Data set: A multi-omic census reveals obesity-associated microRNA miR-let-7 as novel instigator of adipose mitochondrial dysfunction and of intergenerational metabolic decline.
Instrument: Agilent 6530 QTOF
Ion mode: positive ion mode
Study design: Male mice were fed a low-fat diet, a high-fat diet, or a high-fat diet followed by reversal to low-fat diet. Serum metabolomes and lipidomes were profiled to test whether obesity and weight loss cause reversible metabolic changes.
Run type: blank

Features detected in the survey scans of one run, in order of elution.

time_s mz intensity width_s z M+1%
110 145.037 9.7e2 3 - -
110 199.027 9.1e2 11 - -
110 247.941 8.1e2 3 - -
111 107.088 1.1e3 11 - -
111 419.316 1.0e3 10 - -
111 132.003 1.0e3 12 - -
111 140.962 1.5e3 24 - -
111 199.992 8.6e2 6 - -
112 139.966 1.7e3 3 - -
112 151.035 1.5e3 25 - -
112 159.966 1.2e3 4 - -
112 144.037 1.8e3 24 - -
112 145.040 1.1e3 4 - -
112 136.056 1.4e3 5 - -
112 960.964 7.5e2 17 1 42
112 171.996 7.5e2 2 - -
113 109.948 8.5e2 3 - -
113 234.996 7.4e2 3 - -
114 156.140 1.8e3 3 - -
114 183.987 1.6e3 28 - -
114 149.987 1.1e3 10 - -
114 167.012 2.8e3 96 - -
114 224.126 1.1e3 9 - -
114 180.990 1.6e3 31 - -
115 100.156 7.4e2 3 - -
115 200.089 1.9e3 4 - -
115 203.009 1.1e3 3 - -
115 234.950 9.3e2 13 - -
116 198.073 2.9e3 3 - -
116 158.078 2.5e3 3 - -
116 207.987 1.4e3 2 - -
116 944.999 8.8e2 5 - -
116 203.005 8.6e2 3 - -
116 236.939 9.5e2 16 - -
116 123.058 9.0e2 11 - -
117 223.995 1.8e3 5 - -
117 173.076 9.1e2 15 - -
118 109.944 7.9e2 6 - -
118 120.022 7.3e2 19 - -
118 132.102 2.9e3 3 - -
